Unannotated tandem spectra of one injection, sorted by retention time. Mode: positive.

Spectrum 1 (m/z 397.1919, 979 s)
56.9646 <19.74>, 136.9211 <40.43>,
154.9316 <63.77>, 172.9422 <100.00>,
186.9579 <7.01>, 190.9527 <58.89>,
271.1938 <4.74>, 333.1419 <5.75>,
351.1506 <26.68>, 369.1609 <68.21>

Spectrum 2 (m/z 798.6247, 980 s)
86.0957 <15.32>, 124.9990 <8.21>,
184.0726 <100.00>, 185.0759 <17.25>,
186.0771 <6.18>

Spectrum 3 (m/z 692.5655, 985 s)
86.0957 <14.18>, 124.9990 <7.27>,
184.0726 <100.00>, 185.0759 <39.65>,
186.0771 <33.25>, 187.0802 <4.13>

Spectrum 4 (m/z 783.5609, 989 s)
86.0957 <18.70>, 124.9991 <8.70>,
184.0726 <100.00>, 185.0759 <25.88>,
186.0771 <14.69>

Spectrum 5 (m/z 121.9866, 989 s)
57.9344 <100.00>, 59.9400 <6.24>,
79.0536 <5.30>, 94.0645 <4.58>,
107.9708 <16.39>

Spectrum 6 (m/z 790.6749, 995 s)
60.0803 <4.01>, 86.0957 <16.33>,
124.9991 <8.78>, 184.0726 <100.00>,
185.0758 <33.28>, 186.0771 <23.58>

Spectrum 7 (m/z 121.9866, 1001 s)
57.9344 <100.00>, 59.9400 <5.92>,
79.0536 <5.39>, 107.0722 <4.11>,
107.9708 <15.80>

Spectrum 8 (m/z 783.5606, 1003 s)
86.0957 <16.44>, 124.9991 <9.03>,
184.0726 <100.00>, 185.0759 <29.79>,
186.0771 <20.83>

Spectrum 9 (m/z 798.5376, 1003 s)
86.0957 <12.38>, 124.9991 <7.14>,
184.0726 <100.00>, 185.0759 <11.98>

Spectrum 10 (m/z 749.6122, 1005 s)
86.0957 <14.67>, 124.9991 <7.26>,
184.0725 <100.00>, 185.0758 <34.47>,
186.0770 <25.42>

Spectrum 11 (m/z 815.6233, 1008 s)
86.0958 <14.83>, 124.9991 <8.94>,
184.0727 <100.00>, 185.0760 <16.98>,
186.0773 <9.05>

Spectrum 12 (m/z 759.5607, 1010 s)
60.0803 <4.16>, 86.0958 <16.65>,
87.0992 <4.66>, 124.9991 <9.16>,
184.0727 <100.00>, 185.0759 <32.59>,
186.0771 <24.43>

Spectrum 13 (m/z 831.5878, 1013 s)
86.0957 <27.81>, 124.9991 <11.05>,
184.0726 <100.00>, 185.0758 <10.78>,
506.3609 <4.20>, 528.3448 <5.08>

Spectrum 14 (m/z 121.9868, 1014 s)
57.9344 <100.00>, 59.9401 <5.43>,
94.0644 <4.60>, 107.9708 <16.08>

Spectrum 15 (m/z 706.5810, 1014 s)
86.0958 <14.37>, 87.0990 <7.44>,
124.9990 <4.87>, 184.0724 <100.00>,
185.0756 <45.17>, 186.0768 <31.88>,
187.0797 <4.35>

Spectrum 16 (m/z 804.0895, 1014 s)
71.0723 <4.45>, 86.0957 <27.20>,
104.1063 <4.04>, 124.9990 <10.10>,
184.0726 <100.00>

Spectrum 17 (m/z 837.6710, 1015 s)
86.0957 <14.51>, 124.9991 <7.71>,
184.0726 <100.00>, 185.0760 <11.60>

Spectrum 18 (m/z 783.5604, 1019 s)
86.0957 <18.25>, 87.0991 <5.15>,
124.9991 <9.99>, 184.0726 <100.00>,
185.0759 <33.72>, 186.0771 <23.60>

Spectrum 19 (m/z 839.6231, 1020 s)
86.0957 <19.25>, 124.9990 <7.71>,
184.0727 <100.00>, 185.0759 <25.49>,
186.0771 <16.39>

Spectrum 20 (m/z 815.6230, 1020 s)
86.0957 <16.42>, 124.9991 <8.72>,
184.0726 <100.00>, 185.0759 <22.12>,
186.0771 <8.34>

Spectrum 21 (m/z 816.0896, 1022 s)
86.0957 <17.07>, 124.9991 <9.10>,
184.0726 <100.00>, 185.0759 <22.83>,
186.0770 <9.61>

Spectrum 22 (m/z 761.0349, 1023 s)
86.0957 <15.42>, 124.9991 <7.97>,
184.0726 <100.00>, 185.0759 <15.22>

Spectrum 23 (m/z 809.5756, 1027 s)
60.0802 <4.73>, 86.0957 <14.49>,
124.9990 <9.80>, 184.0726 <100.00>,
185.0758 <29.76>, 186.0770 <21.33>

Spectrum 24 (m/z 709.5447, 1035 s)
60.0803 <4.16>, 86.0957 <14.67>,
124.9991 <7.35>, 184.0727 <100.00>,
185.0760 <40.04>, 186.0771 <32.01>,
187.0805 <4.12>

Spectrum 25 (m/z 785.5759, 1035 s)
86.0957 <15.69>, 87.0991 <4.06>,
124.9991 <7.69>, 184.0726 <100.00>,
185.0759 <32.93>, 186.0772 <24.19>

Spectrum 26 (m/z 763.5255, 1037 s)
86.0958 <17.38>, 124.9991 <7.48>,
184.0727 <100.00>, 185.0760 <14.22>

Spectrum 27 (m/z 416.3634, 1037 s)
150.0670 <24.16>, 151.0749 <100.00>,
152.0826 <11.07>, 164.0827 <4.12>,
191.1062 <24.55>, 416.3641 <46.07>

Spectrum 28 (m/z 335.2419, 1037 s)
303.2161 <30.98>, 321.2263 <100.00>,
335.2422 <5.18>

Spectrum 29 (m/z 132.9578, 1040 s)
56.9418 <8.28>, 68.9816 <55.52>,
72.9366 <4.40>, 86.9921 <87.74>,
91.0233 <5.81>, 101.0077 <7.56>,
104.9071 <6.11>, 105.0026 <100.00>,
119.0182 <22.83>, 123.0131 <13.43>

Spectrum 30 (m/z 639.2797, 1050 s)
136.9307 <19.82>, 154.9410 <42.94>,
172.9516 <45.73>, 210.9672 <37.52>,
228.9778 <62.30>, 316.9933 <37.74>,
335.0041 <40.21>, 391.0302 <26.10>,
477.2270 <97.75>, 639.2789 <100.00>

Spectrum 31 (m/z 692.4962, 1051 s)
146.9807 <69.14>, 308.2933 <4.71>,
528.5117 <5.07>, 568.5042 <100.00>,
692.4960 <16.53>

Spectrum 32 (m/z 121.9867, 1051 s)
57.9344 <100.00>, 59.9400 <4.53>,
107.9708 <15.95>

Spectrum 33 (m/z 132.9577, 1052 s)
56.9418 <8.44>, 68.9816 <52.73>,
72.9366 <4.74>, 86.9921 <86.08>,
91.0234 <5.69>, 101.0077 <7.37>,
104.9071 <8.54>, 105.0026 <100.00>,
119.0182 <22.27>, 123.0131 <13.64>

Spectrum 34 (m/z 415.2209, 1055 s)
73.0461 <45.56>, 91.0565 <65.09>,
151.0743 <6.87>, 176.9912 <18.08>,
295.1938 <26.98>, 313.2036 <100.00>,
331.2143 <51.17>, 344.9754 <62.16>,
345.9753 <10.32>, 415.2211 <63.48>

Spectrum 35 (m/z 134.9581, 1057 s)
56.9644 <100.00>, 58.9422 <5.22>,
70.9798 <86.62>, 84.9590 <19.57>,
88.9901 <36.94>, 107.0003 <16.52>

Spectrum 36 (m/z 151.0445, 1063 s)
56.9419 <77.44>, 72.9367 <35.38>,
74.9523 <11.48>, 86.9524 <14.56>,
88.9679 <14.21>, 90.9472 <39.53>,
102.9472 <26.64>, 104.9628 <100.00>,
108.9578 <7.12>, 122.9734 <31.49>

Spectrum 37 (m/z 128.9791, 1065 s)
64.9267 <100.00>, 70.0645 <4.17>,
71.0679 <6.56>, 101.0783 <5.07>,
114.9632 <12.67>

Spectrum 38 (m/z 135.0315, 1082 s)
56.9644 <41.04>, 70.9796 <5.73>,
84.9590 <100.00>, 88.9898 <4.19>,
102.9694 <12.21>, 107.0001 <4.43>

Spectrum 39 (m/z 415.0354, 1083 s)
73.0459 <74.27>, 91.0563 <97.66>,
295.1933 <17.81>, 313.2036 <81.49>,
326.9661 <8.60>, 331.2141 <38.11>,
344.9750 <100.00>, 415.0356 <25.78>

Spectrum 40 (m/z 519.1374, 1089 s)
73.0461 <19.51>, 91.0565 <20.59>,
149.0439 <18.49>, 167.0543 <44.21>,
225.0414 <8.78>, 281.0502 <10.82>,
299.0603 <100.00>, 344.9753 <28.03>,
359.0262 <10.16>, 415.0353 <11.49>

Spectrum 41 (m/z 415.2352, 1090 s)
73.0461 <70.36>, 91.0565 <97.66>,
295.1938 <12.65>, 313.2039 <47.56>,
326.9660 <7.67>, 331.2140 <27.12>,
344.9752 <100.00>, 345.9762 <14.44>

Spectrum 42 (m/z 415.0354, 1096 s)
73.0461 <69.48>, 91.0565 <91.11>,
295.1937 <11.40>, 313.2038 <44.95>,
326.9654 <6.07>, 331.2142 <22.31>,
344.9750 <100.00>, 415.0358 <21.62>

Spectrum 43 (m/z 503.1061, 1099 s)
73.0462 <56.25>, 91.0567 <50.29>,
149.0438 <40.94>, 167.0545 <96.14>,
168.0550 <30.40>, 299.0606 <87.50>,
300.0617 <100.00>, 344.9749 <19.65>,
345.9764 <39.38>, 416.0363 <21.42>

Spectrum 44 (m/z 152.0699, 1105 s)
55.9340 <29.30>, 79.0536 <21.18>,
80.0489 <16.80>, 96.0801 <17.79>,
101.9491 <17.98>, 106.0644 <30.20>,
110.0593 <100.00>, 124.0749 <27.78>,
134.0592 <24.82>, 152.0701 <52.10>

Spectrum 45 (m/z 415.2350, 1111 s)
73.0460 <76.12>, 91.0564 <100.00>,
295.1934 <8.76>, 313.2035 <36.50>,
326.9654 <6.84>, 331.2141 <22.35>,
344.9748 <88.67>, 345.9755 <15.86>

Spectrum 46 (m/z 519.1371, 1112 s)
73.0461 <20.06>, 91.0565 <20.86>,
149.0438 <20.09>, 167.0543 <41.26>,
239.0935 <7.65>, 281.0501 <10.71>,
299.0604 <100.00>, 344.9753 <21.48>,
359.0283 <7.36>, 415.0346 <7.71>

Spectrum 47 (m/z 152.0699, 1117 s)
55.9340 <25.59>, 79.0536 <20.12>,
80.0488 <22.06>, 82.0645 <16.44>,
96.0801 <15.56>, 106.0643 <30.30>,
110.0592 <100.00>, 124.0748 <28.83>,
134.0591 <25.63>, 152.0699 <60.25>

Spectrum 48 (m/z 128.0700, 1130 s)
53.0382 <9.44>, 55.0538 <27.61>,
57.0443 <10.13>, 67.0411 <12.85>,
70.0645 <95.12>, 80.0488 <9.91>,
82.0644 <100.00>, 100.0749 <70.75>,
110.0592 <13.50>, 128.0700 <50.98>

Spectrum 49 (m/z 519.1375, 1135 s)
73.0461 <26.17>, 91.0565 <22.90>,
149.0439 <25.37>, 167.0544 <45.78>,
239.0933 <9.91>, 281.0501 <10.69>,
299.0605 <100.00>, 344.9755 <26.12>,
359.0272 <9.77>, 415.0356 <8.11>

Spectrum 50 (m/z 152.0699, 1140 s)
55.9340 <22.80>, 79.0536 <24.19>,
80.0488 <21.20>, 96.0436 <17.40>,
96.0801 <18.01>, 106.0643 <37.48>,
110.0593 <100.00>, 124.0749 <27.20>,
134.0591 <21.20>, 152.0700 <57.62>

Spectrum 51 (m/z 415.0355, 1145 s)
73.0461 <73.19>, 91.0565 <96.44>,
295.1938 <7.90>, 313.2035 <32.64>,
326.9654 <6.52>, 331.2143 <18.32>,
344.9749 <100.00>, 415.0348 <21.07>

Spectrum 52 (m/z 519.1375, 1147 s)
73.0461 <22.86>, 91.0565 <21.84>,
149.0438 <20.84>, 167.0544 <43.70>,
239.0940 <9.94>, 281.0508 <10.66>,
299.0606 <100.00>, 344.9754 <24.49>,
359.0281 <9.36>, 415.0359 <9.50>

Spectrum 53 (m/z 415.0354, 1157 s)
61.0098 <4.49>, 73.0461 <70.70>,
91.0565 <90.77>, 295.1945 <7.28>,
313.2035 <30.08>, 326.9658 <9.05>,
331.2145 <15.82>, 344.9752 <100.00>,
415.0356 <20.35>

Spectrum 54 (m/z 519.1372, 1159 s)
73.0462 <17.30>, 91.0566 <23.13>,
149.0439 <18.95>, 167.0545 <42.24>,
225.0421 <7.65>, 239.0938 <9.78>,
281.0505 <10.66>, 299.0605 <100.00>,
344.9751 <22.96>, 415.0349 <7.60>

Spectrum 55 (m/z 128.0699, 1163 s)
55.0538 <25.17>, 57.0443 <9.30>,
67.0411 <12.13>, 70.0645 <100.00>,
80.0488 <8.04>, 82.0644 <82.47>,
83.0722 <6.68>, 100.0749 <71.97>,
110.0592 <12.22>, 128.0701 <41.92>

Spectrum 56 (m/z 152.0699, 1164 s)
55.9340 <22.49>, 79.0536 <29.30>,
80.0488 <22.96>, 96.0435 <15.47>,
106.0643 <37.65>, 108.0436 <18.09>,
110.0592 <100.00>, 124.0749 <28.30>,
134.0591 <23.84>, 152.0699 <56.10>

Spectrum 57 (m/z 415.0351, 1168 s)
73.0461 <68.80>, 91.0565 <94.38>,
295.1936 <8.07>, 313.2036 <36.69>,
326.9654 <6.01>, 331.2139 <18.55>,
344.9749 <100.00>, 415.0349 <22.56>

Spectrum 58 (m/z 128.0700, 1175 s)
54.0335 <7.60>, 55.0538 <24.45>,
57.0443 <11.04>, 67.0411 <13.33>,
70.0646 <100.00>, 80.0488 <7.79>,
82.0645 <82.23>, 100.0749 <75.49>,
110.0593 <11.10>, 128.0701 <40.82>

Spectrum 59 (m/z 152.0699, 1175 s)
55.9340 <25.51>, 79.0536 <18.46>,
80.0488 <22.92>, 82.0644 <14.32>,
106.0644 <35.91>, 108.0436 <14.34>,
110.0593 <100.00>, 124.0749 <33.47>,
134.0592 <21.24>, 152.0701 <56.69>

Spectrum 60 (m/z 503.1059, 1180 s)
73.0462 <44.51>, 91.0567 <55.08>,
149.0439 <37.21>, 150.0443 <19.59>,
167.0544 <94.87>, 168.0549 <32.57>,
299.0606 <82.62>, 300.0612 <100.00>,
344.9738 <22.17>, 345.9755 <37.35>

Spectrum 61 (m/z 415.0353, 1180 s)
73.0461 <68.02>, 91.0565 <95.21>,
295.1949 <5.16>, 313.2037 <29.96>,
326.9657 <7.18>, 331.2137 <15.16>,
344.9749 <100.00>, 415.0350 <18.41>

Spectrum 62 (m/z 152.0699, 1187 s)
55.9339 <23.90>, 79.0535 <22.41>,
80.0487 <20.96>, 106.0643 <33.08>,
107.0482 <17.79>, 108.0435 <18.10>,
110.0591 <100.00>, 124.0747 <33.11>,
134.0589 <24.44>, 152.0701 <50.98>

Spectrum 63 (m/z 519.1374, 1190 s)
73.0463 <20.75>, 91.0567 <23.93>,
149.0441 <18.30>, 167.0545 <42.53>,
239.0939 <10.39>, 281.0500 <11.76>,
299.0601 <100.00>, 344.9745 <25.39>,
359.0260 <9.67>, 415.0348 <8.54>

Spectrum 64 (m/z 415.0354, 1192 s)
73.0461 <67.43>, 91.0565 <97.27>,
295.1946 <7.10>, 313.2035 <32.69>,
326.9656 <7.60>, 331.2140 <17.68>,
344.9265 <4.16>, 344.9749 <100.00>,
415.0356 <17.65>

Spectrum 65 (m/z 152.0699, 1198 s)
55.9340 <23.77>, 79.0536 <26.05>,
80.0488 <25.02>, 96.0800 <19.31>,
101.9491 <21.08>, 106.0644 <31.86>,
110.0593 <100.00>, 124.0748 <31.86>,
134.0592 <24.02>, 152.0700 <60.55>

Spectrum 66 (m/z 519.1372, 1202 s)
73.0464 <21.46>, 91.0569 <21.13>,
149.0441 <21.69>, 167.0547 <45.39>,
225.0422 <7.78>, 239.0940 <9.57>,
281.0506 <10.33>, 299.0602 <100.00>,
344.9747 <25.90>, 415.0341 <8.48>

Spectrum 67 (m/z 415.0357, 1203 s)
73.0461 <69.63>, 91.0565 <94.87>,
295.1951 <4.39>, 313.2037 <33.30>,
326.9663 <7.09>, 331.2141 <14.70>,
344.9750 <100.00>, 415.0349 <21.92>

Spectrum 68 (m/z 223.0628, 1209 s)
67.0539 <4.33>, 73.0463 <19.97>,
81.0693 <5.74>, 84.9591 <4.37>,
91.0567 <18.53>, 95.0849 <4.68>,
192.9629 <7.87>, 207.0323 <10.57>,
209.0107 <100.00>, 223.0623 <7.97>

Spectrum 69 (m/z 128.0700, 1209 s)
53.0382 <7.34>, 55.0538 <26.46>,
57.0443 <11.68>, 67.0411 <13.09>,
70.0645 <100.00>, 80.0488 <10.49>,
82.0645 <93.31>, 100.0749 <75.63>,
110.0592 <11.75>, 128.0701 <42.94>

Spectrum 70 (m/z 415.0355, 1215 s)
73.0461 <76.32>, 91.0565 <100.00>,
295.1944 <8.00>, 313.2034 <28.05>,
326.9657 <8.16>, 331.2145 <17.79>,
344.9752 <99.37>, 415.0355 <18.95>

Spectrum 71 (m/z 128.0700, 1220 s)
53.0382 <7.73>, 55.0538 <27.10>,
57.0443 <10.75>, 67.0411 <14.51>,
70.0646 <100.00>, 80.0488 <9.40>,
82.0645 <87.40>, 100.0750 <80.03>,
110.0592 <11.19>, 128.0701 <48.22>

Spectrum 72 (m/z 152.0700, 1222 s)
55.9340 <18.90>, 79.0536 <25.95>,
80.0489 <27.51>, 96.0799 <15.26>,
106.0644 <35.72>, 108.0435 <18.35>,
110.0592 <100.00>, 124.0747 <33.89>,
134.0589 <24.58>, 152.0703 <51.12>

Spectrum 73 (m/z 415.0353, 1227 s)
73.0461 <72.07>, 91.0565 <88.38>,
295.1936 <6.11>, 313.2038 <23.28>,
326.9660 <7.97>, 331.2138 <14.29>,
344.9748 <100.00>, 415.0351 <21.13>

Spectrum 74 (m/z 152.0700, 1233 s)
55.9340 <20.87>, 79.0536 <21.24>,
80.0488 <20.65>, 101.9493 <15.64>,
106.0644 <34.57>, 108.0435 <15.43>,
110.0592 <100.00>, 124.0747 <31.84>,
134.0589 <24.56>, 152.0700 <62.30>

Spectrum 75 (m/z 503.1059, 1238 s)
73.0464 <26.86>, 91.0568 <30.52>,
149.0442 <29.32>, 167.0547 <62.60>,
239.0938 <16.92>, 281.0507 <10.40>,
299.0604 <100.00>, 344.9749 <31.64>,
359.0270 <13.04>, 415.0339 <12.95>

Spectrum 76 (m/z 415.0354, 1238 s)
73.0461 <67.33>, 91.0565 <93.07>,
295.1936 <6.73>, 313.2039 <21.75>,
326.9658 <9.47>, 331.2139 <17.22>,
344.9752 <100.00>, 415.0354 <21.53>

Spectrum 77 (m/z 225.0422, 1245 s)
55.0538 <94.78>, 57.0695 <77.93>,
69.0691 <100.00>, 79.0538 <55.27>,
84.9589 <78.42>, 93.0690 <59.18>,
95.0850 <51.71>, 166.9448 <98.54>,
210.9901 <97.85>, 211.0095 <62.60>

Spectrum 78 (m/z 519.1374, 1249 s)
73.0461 <23.34>, 91.0565 <19.47>,
149.0438 <20.69>, 167.0543 <40.89>,
239.0938 <8.82>, 281.0505 <11.72>,
299.0604 <100.00>, 344.9753 <25.00>,
359.0273 <8.10>, 415.0344 <7.86>

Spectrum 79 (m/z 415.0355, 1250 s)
73.0461 <66.89>, 91.0565 <86.72>,
295.1940 <6.98>, 313.2035 <24.78>,
326.9657 <6.60>, 331.2138 <12.40>,
344.9750 <100.00>, 415.0353 <24.34>

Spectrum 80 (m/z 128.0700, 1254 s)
55.0174 <6.55>, 55.0538 <27.34>,
57.0443 <11.30>, 67.0411 <13.29>,
70.0645 <100.00>, 80.0488 <9.91>,
82.0644 <96.68>, 100.0749 <74.17>,
110.0592 <13.83>, 128.0700 <48.75>

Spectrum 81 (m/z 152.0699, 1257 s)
55.9340 <17.41>, 80.0488 <26.90>,
96.0801 <15.11>, 106.0644 <34.84>,
107.0484 <15.47>, 108.0436 <14.72>,
110.0592 <100.00>, 124.0749 <30.74>,
134.0591 <21.95>, 152.0700 <55.52>

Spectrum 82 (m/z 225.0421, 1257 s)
55.0537 <89.36>, 56.9643 <45.14>,
57.0694 <75.93>, 67.0536 <47.58>,
83.0849 <48.58>, 166.9443 <94.48>,
184.9551 <56.64>, 209.0109 <45.63>,
210.9894 <100.00>, 211.0085 <61.47>

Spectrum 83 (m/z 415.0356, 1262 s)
73.0461 <72.85>, 91.0565 <91.85>,
295.1943 <6.01>, 313.2038 <26.32>,
326.9646 <7.32>, 331.2143 <14.34>,
344.9752 <100.00>, 415.0355 <20.21>

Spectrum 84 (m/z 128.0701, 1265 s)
53.0382 <8.05>, 55.0538 <27.44>,
57.0443 <10.23>, 67.0411 <13.90>,
70.0646 <92.19>, 80.0488 <9.97>,
82.0645 <100.00>, 100.0749 <70.31>,
110.0592 <13.13>, 128.0701 <47.63>

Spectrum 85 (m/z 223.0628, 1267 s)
73.0462 <19.89>, 79.0536 <5.39>,
81.0693 <4.79>, 84.9590 <4.75>,
91.0566 <18.31>, 190.9997 <6.15>,
192.9633 <6.26>, 207.0325 <15.45>,
209.0107 <100.00>, 223.0626 <14.00>

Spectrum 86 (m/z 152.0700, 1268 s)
55.9340 <19.19>, 79.0536 <20.76>,
80.0487 <22.90>, 96.0436 <19.60>,
96.0800 <20.46>, 106.0644 <42.02>,
110.0592 <100.00>, 124.0748 <33.57>,
134.0591 <26.42>, 152.0700 <61.13>

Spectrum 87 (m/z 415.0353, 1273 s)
73.0461 <68.16>, 91.0565 <95.26>,
295.1949 <6.08>, 313.2039 <25.68>,
326.9665 <7.03>, 331.2139 <13.85>,
344.9750 <100.00>, 415.0348 <23.05>

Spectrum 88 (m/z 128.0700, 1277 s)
54.0335 <8.54>, 55.0539 <30.32>,
57.0443 <12.29>, 67.0411 <13.34>,
70.0646 <93.65>, 80.0488 <9.37>,
82.0645 <100.00>, 100.0750 <70.65>,
110.0593 <12.34>, 128.0701 <47.66>

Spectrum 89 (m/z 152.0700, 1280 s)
55.9340 <18.88>, 79.0536 <26.05>,
80.0488 <22.71>, 82.0646 <17.22>,
96.0437 <20.65>, 106.0643 <34.01>,
110.0592 <100.00>, 124.0749 <28.52>,
134.0592 <26.66>, 152.0699 <63.13>

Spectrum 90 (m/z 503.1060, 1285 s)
73.0462 <43.09>, 91.0567 <46.48>,
149.0441 <33.35>, 167.0545 <94.68>,
168.0552 <32.57>, 299.0608 <79.49>,
300.0614 <100.00>, 344.9758 <23.91>,
345.9754 <32.69>, 416.0360 <26.90>

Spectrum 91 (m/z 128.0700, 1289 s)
54.0335 <8.10>, 55.0538 <30.13>,
57.0443 <10.05>, 67.0411 <14.62>,
70.0646 <95.65>, 80.0488 <8.37>,
82.0645 <100.00>, 100.0750 <72.80>,
110.0593 <13.24>, 128.0701 <49.32>

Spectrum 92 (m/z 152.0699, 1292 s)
55.9339 <23.47>, 65.0380 <19.52>,
79.0535 <26.03>, 80.0488 <26.51>,
106.0643 <39.99>, 108.0435 <20.78>,
110.0592 <100.00>, 124.0748 <32.50>,
134.0591 <26.37>, 152.0700 <66.41>

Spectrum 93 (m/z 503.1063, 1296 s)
73.0462 <24.93>, 91.0567 <28.17>,
149.0440 <29.93>, 167.0546 <63.09>,
239.0940 <14.36>, 281.0509 <10.20>,
299.0607 <100.00>, 344.9754 <28.52>,
359.0276 <12.36>, 415.0360 <13.57>

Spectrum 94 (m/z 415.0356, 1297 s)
73.0461 <64.94>, 91.0565 <93.65>,
295.1943 <5.68>, 313.2036 <23.30>,
326.9665 <6.85>, 331.2144 <12.34>,
344.9752 <100.00>, 415.0352 <23.01>

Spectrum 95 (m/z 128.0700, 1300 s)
53.0382 <8.47>, 55.0538 <27.17>,
57.0443 <11.88>, 67.0411 <13.62>,
70.0646 <87.89>, 80.0488 <9.03>,
82.0645 <100.00>, 100.0750 <70.61>,
110.0593 <12.41>, 128.0701 <48.00>

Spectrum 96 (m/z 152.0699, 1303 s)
55.9340 <21.50>, 79.0535 <24.96>,
80.0489 <19.80>, 96.0801 <18.63>,
106.0644 <32.91>, 107.0484 <15.15>,
110.0593 <100.00>, 124.0749 <26.05>,
134.0591 <26.32>, 152.0700 <58.69>

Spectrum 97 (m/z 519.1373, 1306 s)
73.0461 <20.70>, 91.0565 <24.91>,
149.0438 <20.68>, 167.0543 <41.28>,
239.0940 <10.23>, 281.0508 <12.01>,
299.0604 <100.00>, 344.9751 <22.62>,
359.0279 <8.63>, 415.0349 <10.39>

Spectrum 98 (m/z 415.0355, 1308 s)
73.0461 <68.26>, 91.0565 <86.23>,
295.1939 <5.29>, 313.2036 <26.10>,
326.9659 <8.08>, 331.2141 <11.09>,
344.9752 <100.00>, 415.0356 <22.99>

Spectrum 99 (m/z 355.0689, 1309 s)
72.0802 <23.82>, 73.0462 <66.94>,
74.0458 <10.43>, 91.0567 <100.00>,
92.0561 <15.89>, 268.9763 <8.14>,
269.9774 <12.83>, 285.0091 <24.35>,
286.0091 <68.95>, 311.2938 <11.11>

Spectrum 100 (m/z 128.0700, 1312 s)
53.0382 <7.18>, 55.0539 <25.37>,
57.0443 <11.08>, 67.0412 <13.70>,
70.0646 <86.96>, 80.0488 <9.99>,
82.0645 <100.00>, 100.0750 <68.21>,
110.0594 <12.81>, 128.0701 <50.34>

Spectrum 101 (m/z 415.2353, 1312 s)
73.0461 <72.61>, 91.0566 <100.00>,
295.1941 <4.43>, 313.2035 <20.19>,
326.9670 <8.44>, 331.2142 <12.41>,
344.9753 <96.04>, 345.9757 <12.95>

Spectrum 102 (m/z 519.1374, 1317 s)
73.0461 <22.05>, 91.0565 <21.44>,
149.0439 <18.44>, 167.0544 <42.85>,
239.0938 <9.58>, 281.0508 <10.31>,
299.0607 <100.00>, 344.9755 <24.66>,
359.0275 <9.40>, 415.0366 <9.34>

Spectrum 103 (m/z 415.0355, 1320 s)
73.0461 <72.17>, 91.0565 <96.73>,
295.1947 <6.30>, 313.2039 <24.49>,
326.9664 <6.26>, 331.2143 <14.04>,
344.9752 <100.00>, 415.0357 <25.39>

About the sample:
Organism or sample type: Homo sapiens
MS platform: Orbitrap Fusion Lumos
Group: suite 2 material C
Material: plasma (NIST RM 8231 suite)
Method: C18 HSS T3, positive mode
Extract: cold ethanol protein precipitation
Data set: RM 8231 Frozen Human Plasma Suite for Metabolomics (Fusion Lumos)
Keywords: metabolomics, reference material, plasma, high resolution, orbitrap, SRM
